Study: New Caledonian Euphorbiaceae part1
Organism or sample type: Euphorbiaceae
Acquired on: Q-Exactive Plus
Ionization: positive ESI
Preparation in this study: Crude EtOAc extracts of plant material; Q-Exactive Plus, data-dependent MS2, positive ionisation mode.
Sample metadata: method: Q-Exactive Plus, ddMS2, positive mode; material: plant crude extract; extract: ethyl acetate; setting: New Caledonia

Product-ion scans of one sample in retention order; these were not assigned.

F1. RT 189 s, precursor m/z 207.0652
strong (>30%): 91.0545 119.0491 147.0438 175.0386 207.0648
medium (5-30%): 157.0392 164.0464 179.0699 184.9690 192.0414

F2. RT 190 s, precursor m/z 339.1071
strong (>30%): 145.0281 177.0543
medium (5-30%): 69.0341 81.0339 109.0287 178.0572
weak (<5%): 85.0287

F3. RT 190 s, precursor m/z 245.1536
strong (>30%): 167.1064
medium (5-30%): 83.0495 91.0544 105.0699 131.0853 139.0749 139.1114 143.0851 161.0963 245.1534

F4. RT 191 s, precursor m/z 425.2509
strong (>30%): 425.2506
medium (5-30%): 114.0916
weak (<5%): 281.1705 333.0726 415.4674

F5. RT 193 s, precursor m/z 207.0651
strong (>30%): 91.0546 119.0492 147.0439 175.0388 207.0650
medium (5-30%): 64.0006 164.0465 179.0700 184.9691 192.0413

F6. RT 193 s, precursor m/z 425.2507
strong (>30%): 263.1614
medium (5-30%): 114.0915 264.1659
weak (<5%): 70.0679 81.0698 147.1163 148.8496 386.7520

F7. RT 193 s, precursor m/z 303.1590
strong (>30%): 151.0388 303.1587
medium (5-30%): 109.1014 137.0961 145.0646 151.1115 177.0547 179.1055 201.0906 217.0861

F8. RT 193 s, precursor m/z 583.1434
strong (>30%): 121.0285 301.0703
medium (5-30%): 235.0595 271.0596 272.0628 273.0662 274.0683 302.0723

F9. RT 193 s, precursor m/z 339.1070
strong (>30%): 145.0283 177.0545
medium (5-30%): 69.0341 81.0339 97.1016 109.0287
weak (<5%): 85.0288 178.0572

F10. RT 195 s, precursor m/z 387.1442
strong (>30%): 137.0596
medium (5-30%): 151.0389 167.0699 173.0595 181.0493 191.0705
weak (<5%): 143.0489

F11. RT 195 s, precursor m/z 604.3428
strong (>30%): 604.3417
medium (5-30%): 576.3445
weak (<5%): 114.0918 177.0550 222.0508 256.9818 463.2632 475.2955 547.6869 595.0911

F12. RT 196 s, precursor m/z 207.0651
strong (>30%): 91.0545 119.0492 147.0438 175.0387 207.0649
medium (5-30%): 64.0036 157.0394 164.0465 179.0700 192.0413

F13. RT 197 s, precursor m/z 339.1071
strong (>30%): 145.0281 177.0543
medium (5-30%): 69.0340 81.0338 85.0289 109.0286
weak (<5%): 178.0577

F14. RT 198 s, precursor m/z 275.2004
strong (>30%): 81.0703 91.0545 105.0700 107.0857 119.0855 133.1010 145.1006 147.1166 275.2000
medium (5-30%): 93.0701

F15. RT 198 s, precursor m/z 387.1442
strong (>30%): 137.0595 181.0490
medium (5-30%): 151.0389 167.0699 191.0697 205.0851
weak (<5%): 114.0906 138.0628 173.0592

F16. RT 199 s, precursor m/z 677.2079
strong (>30%): 145.0283 177.0544
medium (5-30%): 63.9214 63.9251
weak (<5%): 178.0578 311.0919

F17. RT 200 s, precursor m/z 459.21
strong (>30%): 423.2357
medium (5-30%): 114.0915 269.1357 283.1517 307.0644 351.1771 405.2253 424.2384

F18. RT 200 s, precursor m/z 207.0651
strong (>30%): 91.0545 119.0492 147.0439 175.0387 179.0701 207.0649
medium (5-30%): 115.9642 151.0751 164.0464 192.0414

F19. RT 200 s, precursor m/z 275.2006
strong (>30%): 81.0703 91.0546 93.0702 95.0858 105.0701 107.0857 119.0856 133.1011 147.1167 275.2002

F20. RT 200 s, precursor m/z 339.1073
strong (>30%): 145.0281 177.0543
medium (5-30%): 69.0338 81.0339 85.0289 109.0283 178.0577

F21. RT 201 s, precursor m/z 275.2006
strong (>30%): 81.0703 91.0545 93.0702 95.0857 105.0701 119.0856 133.1010 145.1010 147.1167 275.2002

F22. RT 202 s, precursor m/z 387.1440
strong (>30%): 137.0595 181.0492
medium (5-30%): 65.0763 151.0390 167.0703 173.0595 191.0698
weak (<5%): 65.0729 138.0634

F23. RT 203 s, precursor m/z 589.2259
strong (>30%): 185.0417 216.0751 589.2273
medium (5-30%): 66.0028 95.0106 113.0208 201.0363 217.0823 351.1038 395.1303

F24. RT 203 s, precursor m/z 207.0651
strong (>30%): 91.0545 119.0492 147.0438 175.0387 207.0649
medium (5-30%): 151.0752 164.0465 179.0700 184.9691 192.0414

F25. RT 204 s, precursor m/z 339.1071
strong (>30%): 145.0282 177.0544
medium (5-30%): 63.9999 81.0339
weak (<5%): 69.0339 85.0286 109.0286 178.0577

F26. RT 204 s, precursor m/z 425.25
strong (>30%): 425.2505
medium (5-30%): 114.0913
weak (<5%): 50.9339 67.8807 81.9437 209.0140 392.0777

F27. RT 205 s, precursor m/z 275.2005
strong (>30%): 81.0703 91.0545 93.0702 95.0859 105.0700 107.0856 119.0855 133.1011 147.1165 275.2005

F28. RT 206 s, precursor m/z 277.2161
strong (>30%): 67.0548 69.0704 79.0546 81.0703 93.0701 95.0857 107.0856 121.1011 135.1166 149.1323

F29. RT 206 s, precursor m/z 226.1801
strong (>30%): 69.0703 81.0703 83.0859 95.0858 97.1014 107.0857 121.1012 163.1478 180.1743 226.1801

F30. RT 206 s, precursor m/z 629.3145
strong (>30%): 497.2715 629.3137
medium (5-30%): 445.1678
weak (<5%): 275.0736 313.1260 317.0848 335.0950 335.2129 446.1731 498.2752

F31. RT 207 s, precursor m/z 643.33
strong (>30%): 497.2720 643.3301
medium (5-30%): 335.2184 459.1837 498.2750
weak (<5%): 63.9198 313.1253

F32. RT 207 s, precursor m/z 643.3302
strong (>30%): 497.2719 498.2753 643.3300
medium (5-30%): 335.2187 459.1833 499.2779
weak (<5%): 313.1262 337.1956 460.1866

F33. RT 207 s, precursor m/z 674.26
strong (>30%): 238.0647 256.0754 257.0834 268.0753 297.0785 315.0889 349.1457 367.1562
medium (5-30%): 267.0673 270.0542

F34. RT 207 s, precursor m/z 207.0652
strong (>30%): 91.0546 119.0493 147.0440 175.0388 207.0651
medium (5-30%): 115.9643 151.0752 164.0466 179.0701 192.0414

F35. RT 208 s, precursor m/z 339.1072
strong (>30%): 145.0283 177.0545
medium (5-30%): 69.0340 81.0339 85.0289 178.0580
weak (<5%): 71.0497 109.0286

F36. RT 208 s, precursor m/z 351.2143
strong (>30%): 63.9990 351.2141
medium (5-30%): 114.0912 175.0384 207.0651 319.0938 323.0922
weak (<5%): 175.1468 206.0168

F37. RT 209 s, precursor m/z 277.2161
strong (>30%): 67.0547 79.0547 81.0703 83.0858 93.0702 95.0858 107.0856 121.1012 135.1167 149.1322

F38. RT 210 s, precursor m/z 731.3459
strong (>30%): 569.2930 731.3443
medium (5-30%): 407.2367 471.2191 633.2712
weak (<5%): 177.0544 347.0941 457.2023 570.2963 646.9251

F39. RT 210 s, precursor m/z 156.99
strong (>30%): 74.9380 106.9921 115.9641 125.0024
medium (5-30%): 53.9397 78.9974 92.9484 97.0078 126.9554 133.9744

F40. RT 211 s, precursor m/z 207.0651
strong (>30%): 91.0546 119.0491 147.0438 175.0386 179.0701 207.0647
medium (5-30%): 109.0649 151.0751 164.0464 192.0413

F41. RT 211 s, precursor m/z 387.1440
strong (>30%): 137.0595 181.0492
medium (5-30%): 167.0700 191.0707
weak (<5%): 107.0854 114.0912 125.0964 138.0634 151.0388 175.0750

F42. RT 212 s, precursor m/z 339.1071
strong (>30%): 145.0281 177.0543
medium (5-30%): 81.0339
weak (<5%): 69.0340 85.0288 109.0284 127.0388 178.0577

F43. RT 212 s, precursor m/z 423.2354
strong (>30%): 98.0966 423.2343
medium (5-30%): 114.0916 220.9720 311.1182

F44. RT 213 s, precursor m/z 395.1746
strong (>30%): 98.0966 311.1165
medium (5-30%): 182.1536
weak (<5%): 312.1181

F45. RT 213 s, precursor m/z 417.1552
strong (>30%): 167.0699 181.0492 417.1557
medium (5-30%): 98.0966 173.0590 191.0706
weak (<5%): 107.0493 145.0642 205.0860

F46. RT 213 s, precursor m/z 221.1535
strong (>30%): 79.0545 93.0701 119.0854
medium (5-30%): 67.0546 81.0702 91.0545 107.0855 121.1011 161.1322 221.1528

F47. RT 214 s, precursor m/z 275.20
strong (>30%): 67.0547 81.0704 91.0547 95.0859 105.0700 107.0853 119.0855 133.1011 147.1166 275.1998

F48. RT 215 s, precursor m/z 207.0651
strong (>30%): 91.0545 119.0492 147.0437 175.0387 207.0649
medium (5-30%): 115.9639 164.0465 179.0700 184.9691 192.0415

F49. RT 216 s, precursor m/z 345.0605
strong (>30%): 313.0335 330.0365 345.0599
medium (5-30%): 285.0392 314.0373 315.0126 331.0380
weak (<5%): 131.0490 137.0597 312.0243

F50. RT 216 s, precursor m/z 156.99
strong (>30%): 74.9380 106.9921 115.9641 125.0024
medium (5-30%): 53.9397 78.9975 92.9483 97.0078 126.9553 133.9745

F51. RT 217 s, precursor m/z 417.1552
strong (>30%): 167.0700 181.0491 417.1548
medium (5-30%): 98.0965 173.0595 191.0694
weak (<5%): 145.0639 163.0747 168.0733 233.0803

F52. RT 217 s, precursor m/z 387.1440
strong (>30%): 137.0595 181.0491
medium (5-30%): 151.0387 167.0700 191.0699
weak (<5%): 93.0702 131.0489 138.0624 143.0491 173.0599

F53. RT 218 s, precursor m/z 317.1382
strong (>30%): 233.0804 257.1166
medium (5-30%): 203.0700 225.0905 227.0694 231.0647 234.0836 258.1204 259.0957 299.1269

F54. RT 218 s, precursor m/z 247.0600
strong (>30%): 217.0128 232.0361 247.0596
medium (5-30%): 233.0406
weak (<5%): 218.0162 224.9270

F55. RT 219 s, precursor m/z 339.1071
strong (>30%): 145.0281 177.0544
medium (5-30%): 81.0339 85.0286 109.0283 178.0579
weak (<5%): 69.0341

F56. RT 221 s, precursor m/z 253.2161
strong (>30%): 55.0549 67.0548 69.0704 81.0703 83.0860 95.0858 97.1015 121.1013 133.1010 135.1168

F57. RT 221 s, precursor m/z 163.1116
strong (>30%): 93.0702 107.0858 121.1013 135.1168 145.1011 163.1116
medium (5-30%): 69.0341 84.9601 113.9638 131.0491

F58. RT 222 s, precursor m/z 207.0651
strong (>30%): 91.0546 119.0493 147.0439 175.0390 207.0652
medium (5-30%): 115.9642 164.0468 179.0702 184.9692 192.0416

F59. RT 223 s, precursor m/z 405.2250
strong (>30%): 405.2239
weak (<5%): 73.9108 81.0708 114.0913 115.9640 124.9455 315.0186

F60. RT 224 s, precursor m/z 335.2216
strong (>30%): 69.0704 95.0858 107.0493 109.1013
medium (5-30%): 79.0547 81.0703 105.0703 107.0857 111.1169 131.0854
